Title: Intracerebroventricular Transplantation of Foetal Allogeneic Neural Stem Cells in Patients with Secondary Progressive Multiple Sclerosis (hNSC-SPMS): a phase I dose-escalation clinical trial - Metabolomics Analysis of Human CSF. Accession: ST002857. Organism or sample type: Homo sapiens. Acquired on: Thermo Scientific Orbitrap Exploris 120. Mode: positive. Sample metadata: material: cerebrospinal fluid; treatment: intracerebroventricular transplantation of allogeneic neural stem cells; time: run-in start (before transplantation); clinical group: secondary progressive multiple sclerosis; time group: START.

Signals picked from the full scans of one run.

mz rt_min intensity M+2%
321.152 1.78 1.2e5 -
316.196 1.78 7.5e4 -
112.520 1.78 5.6e4 -
100.112 1.78 4.7e4 -
194.115 1.78 3.3e5 -
187.094 1.78 2.7e5 -
137.096 1.78 2.4e5 -
152.107 1.78 2.4e5 -
123.964 1.78 2.2e5 -
159.092 1.78 2.1e5 -
155.107 1.78 2.0e5 -
194.975 1.78 1.5e5 -
146.060 1.78 1.2e5 -
201.073 1.78 1.1e5 -
165.112 1.78 7.0e4 -
229.105 1.78 6.3e4 -
158.986 1.78 4.6e4 -
165.983 1.78 4.5e4 -
156.102 1.79 4.9e5 -
140.068 1.79 3.9e5 -
121.966 1.79 3.7e5 -
178.084 1.79 2.3e5 -
291.141 1.79 2.2e5 -
131.974 1.79 2.1e5 -
297.242 1.79 1.8e5 -
115.964 1.79 1.6e5 -
253.216 1.79 1.5e5 -
87.092 1.79 1.2e5 -
102.128 1.79 1.1e5 -
112.076 1.79 1.0e5 -
76.039 1.79 1.0e5 -
174.029 1.79 8.1e4 -
668.177 1.79 7.3e4 -
171.113 1.79 6.6e4 -
159.065 1.79 6.4e4 -
167.107 1.79 5.7e4 -
145.979 1.79 5.6e4 -
168.102 1.79 5.2e4 -
195.113 1.79 7.7e5 -
154.990 1.79 6.3e5 -
207.113 1.79 3.3e5 -
99.014 1.79 3.3e5 -
169.134 1.79 1.6e5 -
128.071 1.79 1.5e5 -
156.991 1.79 1.1e5 -
115.076 1.79 9.0e4 -
84.081 1.79 8.3e4 -
83.061 1.79 7.9e4 -
117.960 1.79 7.9e4 -
88.076 1.79 7.6e4 -
105.954 1.79 6.8e4 -
279.232 1.79 6.3e4 -
147.031 1.79 5.9e4 -
142.086 1.79 5.8e4 -
365.194 1.79 5.7e4 -
145.035 1.79 5.5e4 -
634.151 1.79 5.5e4 -
80.050 1.79 5.2e4 -
111.039 1.79 5.2e4 -
111.969 1.79 5.1e4 -
167.999 1.79 5.1e4 -
116.962 1.79 4.8e4 -
158.096 1.80 4.9e5 -
295.129 1.80 2.0e5 -
319.136 1.80 1.9e5 -
210.110 1.80 6.1e4 -
113.060 1.80 5.9e4 -
173.081 1.80 5.3e4 -
187.096 1.80 5.1e4 -
100.040 1.80 4.8e4 -
411.094 1.80 4.6e4 -
183.099 1.80 4.1e5 -
372.259 1.80 4.0e5 -
303.999 1.80 1.1e5 -
181.083 1.80 7.9e4 -
169.035 1.80 4.6e4 -
246.170 1.80 6.8e5 -
269.126 1.80 5.0e5 -
157.084 1.80 3.7e5 -
201.110 1.80 1.5e5 -
143.107 1.80 1.3e5 -
169.086 1.80 7.1e4 -
160.097 1.80 6.2e4 -
371.228 1.81 5.4e5 -
199.094 1.81 2.7e5 -
215.089 1.81 2.4e5 -
225.110 1.81 2.4e5 -
245.100 1.81 6.6e5 -
956.335 1.81 1.8e5 -
892.445 1.81 1.7e5 -
838.170 1.81 1.1e5 -
836.981 1.82 2.6e5 58
893.712 1.82 2.0e5 -
786.044 1.82 1.7e5 -
957.406 1.82 1.5e5 -
838.043 1.82 1.2e5 -
275.147 1.82 6.9e5 -
253.165 1.82 3.8e5 -
110.522 1.82 3.3e5 -
837.855 1.82 2.3e5 -
90.008 1.82 2.1e5 -
894.843 1.82 1.8e5 -
837.794 1.82 1.4e5 -
838.919 1.82 9.7e4 -
564.359 1.83 6.9e5 -
958.620 1.83 1.5e5 -
893.579 1.83 1.3e5 -
381.727 1.83 8.0e5 -
289.126 1.83 7.7e5 -
265.118 1.83 4.2e5 -
201.110 1.83 3.3e5 -
893.646 1.83 1.5e5 -
164.143 1.83 1.1e5 -
362.222 1.84 4.8e5 -
99.014 1.84 4.4e5 -
459.257 1.84 1.8e5 -
253.141 1.84 1.4e5 -
189.149 1.84 1.4e5 -
737.621 1.84 9.4e4 -
95.061 1.84 3.0e5 -
211.130 1.84 2.8e5 -
303.141 1.84 2.2e5 -
141.091 1.84 2.1e5 -
223.094 1.84 1.5e5 -
737.844 1.84 1.3e5 -
386.239 1.84 9.8e4 -
143.034 1.84 8.6e4 -
153.127 1.84 4.9e4 -
213.110 1.84 4.4e5 -
115.076 1.84 2.3e5 -
101.060 1.84 1.5e5 -
347.168 1.84 1.5e5 -
183.102 1.84 1.4e5 -
342.212 1.84 1.2e5 -
239.175 1.84 9.0e4 -
139.075 1.85 3.9e5 -
259.115 1.85 3.8e5 -
363.238 1.85 3.5e5 -
257.099 1.85 1.7e5 -
169.084 1.85 1.4e5 -
169.086 1.85 9.8e4 -
167.963 1.85 8.6e4 -
259.151 1.85 6.2e5 -
213.142 1.85 6.0e5 -
385.220 1.85 4.8e5 -
252.157 1.85 3.3e5 -
299.258 1.85 2.3e5 -
212.164 1.85 1.5e5 -
115.964 1.85 1.5e5 -
255.156 1.85 1.3e5 -
154.086 1.85 9.7e4 -
112.520 1.85 9.5e4 -
153.949 1.85 9.5e4 -
283.188 1.85 9.4e4 -
102.092 1.86 2.4e5 -
267.120 1.86 1.1e5 -
157.086 1.86 1.0e5 -
195.099 1.86 8.4e4 -
102.034 1.86 3.6e5 -
94.045 1.86 2.9e5 -
112.528 1.86 1.4e5 -
238.141 1.86 1.0e5 -
237.110 1.86 8.4e4 -
209.128 1.86 8.0e4 -
187.096 1.86 7.1e4 -
295.115 1.86 5.4e4 -
312.202 1.87 8.6e5 -
190.979 1.87 3.8e5 -
90.008 1.87 2.2e5 -
185.079 1.87 1.5e5 -
405.239 1.87 1.5e5 -
411.094 1.87 6.1e4 -
229.191 1.87 4.1e5 -
88.509 1.87 2.6e5 -
257.168 1.87 1.8e5 -
209.115 1.87 1.2e5 -
110.060 1.87 9.4e4 -
126.055 1.87 7.6e4 -
152.047 1.87 7.5e4 -
136.062 1.87 7.3e4 -
88.076 1.87 6.9e4 -
427.221 1.87 6.2e4 -
362.225 1.87 5.6e4 -
158.081 1.87 5.2e4 -
356.228 1.88 6.8e5 -
97.515 1.88 4.6e5 -
123.081 1.88 1.8e5 -
321.131 1.88 1.3e5 -
862.728 1.88 1.0e5 -
272.230 1.88 7.3e4 -
143.107 1.88 6.3e4 -
329.160 1.88 7.0e5 -
149.117 1.88 6.2e5 -
400.254 1.88 4.6e5 -
279.097 1.88 4.1e5 -
111.519 1.88 3.6e5 -
131.974 1.88 3.0e5 -
102.509 1.88 2.7e5 -
243.120 1.88 2.5e5 -
184.133 1.88 2.4e5 -
